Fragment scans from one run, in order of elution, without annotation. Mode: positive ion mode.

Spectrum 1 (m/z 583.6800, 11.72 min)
mass/charge,Int.
219.158,39
397.259,18
451.289,13
453.291,29
455.380,18
495.313,15
499.224,24
509.353,31
523.210,48
524.449,33
525.559,61
539.386,18
547.286,31
548.264,21
551.369,19
553.293,18
565.342,100
566.452,39

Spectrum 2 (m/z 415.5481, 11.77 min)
mass/charge,Int.
115.060,100
116.121,1

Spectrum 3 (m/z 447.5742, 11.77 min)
mass/charge,Int.
104.071,8
105.078,3
128.082,9
129.086,1
147.099,100
148.103,12

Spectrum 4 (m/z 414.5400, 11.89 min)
mass/charge,Int.
104.071,12
105.074,3
114.067,4
115.073,89
128.082,5
129.086,2
146.093,100
147.097,33
148.098,5
189.017,2
284.295,1
285.299,3
301.142,7
302.146,6

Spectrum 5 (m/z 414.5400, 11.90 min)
mass/charge,Int.
114.070,4
115.081,100
146.111,8
147.138,4

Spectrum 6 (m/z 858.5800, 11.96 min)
mass/charge,Int.
640.430,41
661.701,59
672.606,27
699.998,32
721.697,63
773.075,84
776.638,26
781.104,49
781.768,100
795.300,37
798.428,43
799.693,37
800.515,32
802.595,27
823.615,39
839.647,50
840.726,70
841.587,50

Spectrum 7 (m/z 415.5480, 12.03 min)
mass/charge,Int.
115.033,100
115.897,2
397.210,1

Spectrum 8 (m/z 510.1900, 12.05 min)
mass/charge,Int.
237.080,100
238.081,35
239.077,77
313.096,4
357.066,1

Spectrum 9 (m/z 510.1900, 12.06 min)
mass/charge,Int.
237.070,12
238.107,5
239.064,13
311.136,1
313.150,2
459.314,1
461.101,100

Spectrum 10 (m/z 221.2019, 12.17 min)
mass/charge,Int.
113.148,4
121.098,5
137.172,4
138.932,3
147.104,6
161.144,16
163.171,24
165.066,4
177.067,5
179.149,10
185.166,6
193.078,9
203.128,100
204.246,8

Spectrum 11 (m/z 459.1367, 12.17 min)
mass/charge,Int.
123.042,3
149.046,4
163.061,18
197.079,3
221.085,9
237.080,100
239.097,3
253.141,2
281.053,5
285.010,2
299.061,4
345.163,11
346.166,30
347.169,7
355.071,12
401.226,12
402.229,61
403.234,16

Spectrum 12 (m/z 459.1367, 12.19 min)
mass/charge,Int.
163.082,4
237.049,100
269.125,3
327.123,3
329.174,5
346.249,3
355.229,5
371.178,4
385.097,4
399.170,6
401.211,17
402.178,74
403.278,31
415.261,3
423.325,3
440.443,6
441.243,17
442.305,11

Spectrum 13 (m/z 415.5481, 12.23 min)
mass/charge,Int.
115.050,100
116.042,1
397.212,3

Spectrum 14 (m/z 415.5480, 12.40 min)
mass/charge,Int.
115.055,100
116.041,1
397.212,5
398.214,2

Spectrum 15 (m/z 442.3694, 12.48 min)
mass/charge,Int.
122.029,8
281.200,5
312.138,9
316.191,7
354.316,7
357.187,21
369.318,11
382.339,23
383.256,18
384.328,14
385.367,6
398.793,9
399.443,7
407.353,8
424.345,76
425.366,52
433.952,6
442.364,100

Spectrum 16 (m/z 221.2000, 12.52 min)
mass/charge,Int.
111.125,12
113.144,6
133.159,14
136.062,4
161.186,20
162.117,4
165.156,11
175.206,26
179.081,15
203.158,100
204.116,17

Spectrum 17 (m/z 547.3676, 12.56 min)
mass/charge,Int.
341.191,5
371.116,6
399.134,4
417.317,11
419.299,6
449.300,5
459.381,9
462.035,11
473.324,8
487.163,26
489.101,30
503.211,9
512.257,7
513.293,4
515.521,5
529.291,100
530.372,65
538.745,5

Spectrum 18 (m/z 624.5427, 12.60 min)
mass/charge,Int.
133.003,4
141.136,2
177.137,6
221.086,4
229.138,2
239.148,3
265.246,3
273.264,11
283.228,2
309.263,2
327.188,56
423.369,2
466.333,2
467.343,100
467.949,3
564.508,2
606.466,5
607.502,25

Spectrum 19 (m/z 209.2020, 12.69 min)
mass/charge,Int.
100.118,10
109.134,2
113.026,4
124.969,2
126.156,4
133.172,3
137.102,3
139.068,27
149.066,50
151.127,12
152.149,36
153.164,7
167.123,44
177.128,3
181.198,7
191.074,100

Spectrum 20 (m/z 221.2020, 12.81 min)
mass/charge,Int.
113.120,11
124.973,5
133.169,11
151.131,5
157.172,4
159.203,3
161.159,29
162.028,7
163.182,22
165.174,12
177.093,5
179.123,14
193.246,9
203.133,100
204.245,9

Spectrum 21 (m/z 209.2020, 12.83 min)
mass/charge,Int.
99.068,3
100.120,9
123.046,3
124.109,9
137.171,2
139.130,17
149.079,39
151.194,9
152.195,26
153.146,14
163.159,13
165.204,4
167.123,41
173.205,7
177.225,3
181.148,4
191.104,100
192.227,18

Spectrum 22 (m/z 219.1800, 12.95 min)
mass/charge,Int.
118.979,5
135.125,7
139.099,5
147.081,4
159.084,85
161.073,52
161.950,4
163.207,33
173.022,29
175.133,20
178.099,13
201.095,100

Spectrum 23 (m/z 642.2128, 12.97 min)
mass/charge,Int.
106.088,7
136.017,7
175.947,9
190.888,6
223.064,9
237.080,38
267.001,10
281.053,12
285.010,12
299.064,13
301.933,6
341.023,9
355.071,100
359.033,8
376.038,6
514.040,6
608.977,7
616.814,8

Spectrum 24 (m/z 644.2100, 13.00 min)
mass/charge,Int.
223.048,10
225.030,8
354.966,5
356.074,6
357.013,11
371.144,18
372.165,12
373.080,24
445.021,6
447.069,18
459.424,5
578.496,4
593.114,4
594.450,21
595.154,100
609.181,20
626.520,6
627.556,23

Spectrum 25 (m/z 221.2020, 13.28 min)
mass/charge,Int.
113.130,1
121.156,1
123.033,1
125.053,1
133.090,1
137.132,1
161.182,2
162.138,1
163.143,5
164.071,1
165.205,2
175.140,4
179.230,2
193.199,2
203.153,14
204.206,2
221.206,100

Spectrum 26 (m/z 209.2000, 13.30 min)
mass/charge,Int.
100.106,4
113.027,2
121.107,2
124.119,6
133.049,2
135.128,3
137.100,2
139.053,9
149.017,22
151.044,9
152.151,15
153.062,5
163.168,6
165.193,2
167.085,22
182.184,21
191.141,50
209.198,100

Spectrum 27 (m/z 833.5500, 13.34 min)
mass/charge,Int.
265.148,11
280.974,53
283.228,59
298.994,100
327.291,63
340.996,10
489.159,25
507.170,12
533.220,20
535.474,37
551.231,12
563.194,14
581.206,25
591.433,13
607.257,13
625.269,28
689.409,71
815.437,10

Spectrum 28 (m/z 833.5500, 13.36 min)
mass/charge,Int.
281.013,10
298.973,100
327.296,17
401.129,13
489.147,52
507.173,11
533.230,26
563.282,29
573.505,16
581.256,22
591.458,20
607.297,29
609.428,16
625.380,21
689.477,42
773.405,10
815.485,47
816.643,17

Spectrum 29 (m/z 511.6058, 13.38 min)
mass/charge,Int.
267.192,10
309.163,13
325.315,14
339.286,17
381.179,28
421.450,11
423.297,29
425.248,13
426.937,14
437.329,19
451.317,84
452.312,14
453.309,56
455.331,12
475.303,28
476.211,11
493.391,100
494.322,65

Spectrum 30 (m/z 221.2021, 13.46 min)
mass/charge,Int.
123.146,4
133.148,13
135.984,10
137.118,9
147.146,6
149.196,7
162.099,5
165.170,7
175.131,23
177.164,7
179.126,13
193.127,14
203.117,100
204.066,12

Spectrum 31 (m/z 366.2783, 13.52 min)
mass/charge,Int.
107.148,5
109.101,5
120.069,6
121.042,100
131.838,4
175.850,5
251.210,4
298.011,5
304.684,6
348.215,7

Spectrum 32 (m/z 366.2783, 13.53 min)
mass/charge,Int.
89.122,4
121.003,100
157.131,1
191.203,1
211.157,25
229.289,12
239.225,2
265.163,2
278.199,2
279.230,2
306.187,3
307.235,1
308.178,2
320.400,3
322.274,1
324.221,2
348.340,14
349.283,8

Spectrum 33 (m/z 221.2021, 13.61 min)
mass/charge,Int.
97.054,5
111.131,6
125.023,12
133.160,12
151.142,7
161.154,17
162.110,8
163.154,22
165.119,10
175.208,21
177.152,16
179.118,25
193.112,7
203.248,100

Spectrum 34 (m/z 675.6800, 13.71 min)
mass/charge,Int.
92.916,5
97.065,6
101.007,6
109.101,6
165.154,5
184.074,100
184.172,8
185.077,24
186.078,10
187.936,6
203.028,5
270.158,5
296.319,6
303.307,13
321.316,28
338.343,88
439.180,5
500.725,6

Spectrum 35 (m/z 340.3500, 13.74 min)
mass/charge,Int.
98.122,2
111.134,3
112.120,2
128.133,2
150.138,3
171.171,2
192.242,2
213.268,3
214.193,2
227.215,3
241.223,4
255.313,4
256.265,3
283.263,3
304.322,28
305.304,48
322.348,60
323.335,100

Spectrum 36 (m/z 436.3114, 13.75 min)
mass/charge,Int.
98.976,4
376.290,100
394.301,22
436.312,90

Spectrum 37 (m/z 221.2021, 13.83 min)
mass/charge,Int.
109.102,7
121.083,4
123.125,5
125.087,4
147.137,4
161.179,21
163.172,27
164.169,5
175.170,18
179.083,28
185.224,4
193.107,20
203.146,100
204.130,20

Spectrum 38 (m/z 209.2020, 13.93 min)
mass/charge,Int.
110.088,2
113.146,4
122.934,6
125.097,2
139.152,21
149.086,44
151.178,13
152.127,39
153.180,12
163.169,10
167.212,36
173.126,5
181.225,5
182.174,50
191.106,100
192.207,16

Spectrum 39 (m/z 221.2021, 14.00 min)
mass/charge,Int.
57.056,3
97.099,4
109.118,5
111.131,4
112.950,3
121.131,2
123.044,6
151.094,2
161.194,16
162.136,5
163.090,24
165.007,7
179.178,14
180.030,3
185.128,7
193.172,8
203.172,100
203.901,10

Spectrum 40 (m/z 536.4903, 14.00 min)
mass/charge,Int.
107.070,1
117.091,1
133.086,95
141.165,2
151.097,11
177.113,22
195.123,12
221.139,2
239.150,100
281.052,2
299.063,1
379.307,4
536.484,1

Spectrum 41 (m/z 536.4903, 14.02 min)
mass/charge,Int.
133.087,4
141.153,1
177.203,2
221.214,2
229.202,1
239.171,36
273.287,4
378.347,2
379.350,100
503.198,1
518.391,4
519.453,41
520.196,1
527.519,1

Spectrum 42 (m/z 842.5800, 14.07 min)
mass/charge,Int.
383.299,25
434.344,31
498.287,56
524.111,26
535.697,36
588.484,51
624.549,49
692.492,45
743.298,50
762.897,61
766.706,64
780.211,31
782.466,54
784.664,100
785.495,72
806.421,52
807.828,50
816.877,70

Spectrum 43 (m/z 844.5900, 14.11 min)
mass/charge,Int.
339.129,12
408.280,19
409.283,10
495.301,10
509.505,16
511.581,10
582.309,13
626.147,31
644.501,13
735.434,22
745.890,13
749.378,10
759.567,11
781.267,15
788.421,100
808.354,10
824.954,19
826.619,13

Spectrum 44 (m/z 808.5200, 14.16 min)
mass/charge,Int.
152.007,9
153.011,1
219.175,5
220.179,3
221.183,1
241.157,4
242.161,3
243.164,1
370.175,18
371.179,16
372.181,5
588.344,4
589.347,13
590.350,9
808.517,100

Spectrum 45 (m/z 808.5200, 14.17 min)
mass/charge,Int.
241.138,1
242.192,1
370.158,7
371.178,7
372.161,2
588.350,8
589.365,23
590.338,13
808.528,100

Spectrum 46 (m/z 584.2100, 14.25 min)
mass/charge,Int.
237.089,14
238.061,6
239.058,11
311.122,1
312.091,1
313.095,2
371.154,1
372.214,1
373.094,4
387.151,1
533.422,2
534.501,12
535.172,100
535.777,3

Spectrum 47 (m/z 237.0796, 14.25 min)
mass/charge,Int.
104.038,37
123.037,7
127.057,3
138.133,11
152.072,7
166.898,5
171.189,7
177.177,7
179.122,11
191.162,7
193.165,3
194.986,12
201.220,8
209.182,4
218.238,6
219.137,100

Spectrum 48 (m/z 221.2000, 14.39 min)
mass/charge,Int.
95.105,3
113.067,4
123.116,5
134.996,6
136.157,6
149.070,6
150.107,4
153.132,4
161.180,15
163.148,7
164.210,7
177.202,6
179.229,19
193.221,9
203.153,100
204.118,10

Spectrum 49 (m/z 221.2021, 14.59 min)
mass/charge,Int.
119.125,5
133.145,12
151.125,9
162.114,8
163.178,28
164.053,14
165.041,6
173.173,4
177.209,8
179.161,24
180.023,10
193.222,12
203.138,100
204.178,16

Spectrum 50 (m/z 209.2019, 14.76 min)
mass/charge,Int.
110.856,5
123.127,6
125.120,4
135.153,7
139.111,21
149.085,51
152.156,26
153.199,14
163.175,13
165.163,5
167.131,41
168.107,4
173.187,6
177.216,6
181.166,7
191.104,100
192.234,21
206.199,4

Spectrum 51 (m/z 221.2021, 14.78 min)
mass/charge,Int.
109.114,5
113.043,4
124.981,10
133.054,6
136.961,5
149.109,9
161.156,16
162.147,4
163.202,20
165.086,11
175.101,26
177.187,10
178.108,5
179.169,17
185.223,10
193.170,9
203.103,100
204.097,11

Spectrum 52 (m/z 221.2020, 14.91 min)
mass/charge,Int.
113.066,1
125.150,1
149.174,1
151.053,1
161.107,2
162.019,1
163.067,2
165.215,1
175.166,3
177.219,1
179.203,2
193.132,2
203.128,16
204.142,2
221.206,100

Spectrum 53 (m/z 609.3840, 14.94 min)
mass/charge,Int.
363.156,25
377.339,15
379.330,17
407.287,13
419.235,58
423.296,18
475.311,86
479.415,27
495.371,14
509.244,21
546.705,17
548.866,26
549.514,45
551.412,46
553.203,36
573.322,16
591.464,100
592.440,16

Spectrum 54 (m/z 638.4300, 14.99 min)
mass/charge,Int.
400.480,5
469.487,6
524.289,6
547.633,7
548.648,70
553.235,6
578.161,12
580.343,19
581.330,22
582.334,100
594.031,6
595.063,6
603.340,6
620.008,5
620.632,18
621.383,10
629.518,33
630.183,12

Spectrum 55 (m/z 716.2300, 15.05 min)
mass/charge,Int.
149.046,5
221.086,5
223.065,13
225.045,4
237.081,47
267.001,4
281.052,16
285.011,12
297.084,5
299.063,13
327.067,1
341.019,32
355.071,100
359.030,25
371.103,16
415.034,2
429.090,35
445.123,3

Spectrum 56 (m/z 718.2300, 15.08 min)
mass/charge,Int.
355.134,6
357.073,6
371.122,7
372.181,3
373.208,8
429.139,16
430.132,10
431.104,22
445.132,10
446.157,10
447.135,22
521.180,6
651.788,3
653.230,9
667.484,4
669.101,100
683.248,37
700.671,6

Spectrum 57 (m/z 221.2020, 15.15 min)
mass/charge,Int.
109.125,6
111.085,5
125.051,4
135.076,7
149.116,9
151.166,12
159.094,6
161.160,21
162.104,5
163.166,37
164.199,7
175.205,33
179.185,14
180.144,6
185.202,9
193.178,30
203.147,100
204.262,17

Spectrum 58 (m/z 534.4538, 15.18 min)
mass/charge,Int.
385.146,10
404.238,6
446.049,8
447.348,13
449.185,9
450.027,6
473.325,6
474.258,17
475.174,24
476.169,11
477.192,13
481.039,9
490.850,16
498.127,6
499.073,9
516.243,51
517.257,49
534.458,100

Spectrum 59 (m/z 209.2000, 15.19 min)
mass/charge,Int.
121.163,6
123.167,3
124.149,12
135.118,2
139.085,19
149.033,42
151.138,8
153.122,8
163.113,5
165.192,2
166.195,7
167.144,30
168.037,2
173.215,4
181.124,3
191.122,100

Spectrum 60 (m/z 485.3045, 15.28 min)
mass/charge,Int.
123.042,76
156.938,24
181.085,77
195.102,27
223.094,30
239.124,33
253.142,33
256.264,39
267.118,23
277.169,24
281.136,30
333.113,23
340.322,100
341.327,32
353.195,60
371.189,21
446.266,27
477.016,25

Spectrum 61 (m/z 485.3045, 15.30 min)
mass/charge,Int.
253.109,14
340.293,15
353.296,22
355.229,23
359.354,25
365.260,22
397.175,29
399.984,17
411.277,23
424.510,15
425.193,66
426.139,21
427.196,31
449.484,14
453.229,15
466.329,16
467.291,100
468.317,26

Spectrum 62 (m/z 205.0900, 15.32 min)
mass/charge,Int.
89.091,3
121.090,25
135.127,14
143.165,7
147.164,10
149.141,100
161.132,16
162.156,3
163.108,29
164.038,15
177.143,34
187.148,37
188.198,2

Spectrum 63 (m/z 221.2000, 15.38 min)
mass/charge,Int.
111.034,3
113.052,5
123.102,6
125.123,9
133.127,7
137.170,7
149.166,5
161.178,26
165.211,4
175.164,21
179.165,16
185.226,4
193.134,29
203.158,100
204.169,17

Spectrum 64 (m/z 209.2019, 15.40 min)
mass/charge,Int.
99.099,2
109.078,4
113.106,4
124.123,9
135.174,5
149.097,34
151.147,7
167.161,27
177.228,2
182.223,32
191.131,100

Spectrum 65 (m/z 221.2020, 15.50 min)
mass/charge,Int.
113.137,13
121.112,5
123.020,11
133.120,4
159.099,7
161.173,17
162.091,4
163.175,11
165.048,14
175.147,26
180.066,4
193.216,7
203.179,100

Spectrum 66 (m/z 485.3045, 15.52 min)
mass/charge,Int.
267.209,3
351.364,2
353.250,4
355.219,5
359.336,2
396.374,2
397.284,6
411.284,4
425.173,14
426.160,3
427.267,5
443.000,3
449.236,3
466.394,3
467.269,20
468.354,7
476.912,4
485.312,100

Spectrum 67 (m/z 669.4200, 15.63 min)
mass/charge,Int.
195.186,8
225.054,12
295.291,10
327.156,9
409.289,19
411.294,8
519.286,10
571.282,8
579.944,11
581.451,8
584.030,23
593.561,15
595.417,15
606.445,15
609.508,13
611.511,100
651.369,61
652.345,10

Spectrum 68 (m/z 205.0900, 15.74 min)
mass/charge,Int.
56.901,2
62.912,2
104.100,5
109.094,18
121.153,18
123.065,4
133.095,9
144.119,7
145.141,13
149.040,100
159.118,15
160.091,2
161.148,14
163.190,40
170.013,5
177.229,32
187.159,67
188.194,10

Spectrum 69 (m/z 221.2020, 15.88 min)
mass/charge,Int.
113.135,11
125.101,6
133.141,6
136.943,8
147.150,8
151.117,6
161.158,18
161.984,6
163.109,27
165.146,12
177.136,12
179.188,27
180.017,6
193.180,13
203.227,100
204.174,8

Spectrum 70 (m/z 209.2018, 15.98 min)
mass/charge,Int.
100.126,20
111.103,3
113.024,3
135.176,6
138.164,3
139.067,28
148.997,48
151.130,13
152.194,25
153.202,7
163.177,10
166.182,6
167.073,36
173.185,4
181.163,10
182.175,47
191.113,100
192.218,22

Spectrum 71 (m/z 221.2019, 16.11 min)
mass/charge,Int.
109.148,6
125.081,6
133.125,4
136.899,9
161.156,29
162.130,5
163.132,12
165.173,12
175.136,25
177.180,5
179.197,14
203.245,100
204.240,12

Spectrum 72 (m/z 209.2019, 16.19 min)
mass/charge,Int.
107.092,1
109.085,3
113.057,2
121.120,1
124.083,5
135.144,3
139.171,10
149.018,19
151.071,2
152.126,16
153.051,4
163.156,3
167.078,17
177.175,2
182.210,20
191.091,47
192.168,11
209.204,100

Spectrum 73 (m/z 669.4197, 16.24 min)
mass/charge,Int.
291.295,3
321.269,4
409.180,2
423.189,4
442.870,2
481.240,2
539.258,4
559.251,3
584.421,6
595.182,2
601.512,2
609.505,3
611.423,100
612.155,3
643.948,6
651.019,6
651.761,5
660.382,2

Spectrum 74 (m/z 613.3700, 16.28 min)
mass/charge,Int.
443.179,1
444.182,8
445.185,9
499.242,5
500.245,47
501.249,100
556.308,6
557.311,27
613.374,3

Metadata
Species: Homo sapiens
Mass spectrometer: LTQ Velos ETD
Study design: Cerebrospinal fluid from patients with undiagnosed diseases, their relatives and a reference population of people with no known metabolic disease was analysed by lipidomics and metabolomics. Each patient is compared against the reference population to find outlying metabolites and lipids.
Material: cerebrospinal fluid
Method: LC-MS/MS lipidomics, positive mode
Clinical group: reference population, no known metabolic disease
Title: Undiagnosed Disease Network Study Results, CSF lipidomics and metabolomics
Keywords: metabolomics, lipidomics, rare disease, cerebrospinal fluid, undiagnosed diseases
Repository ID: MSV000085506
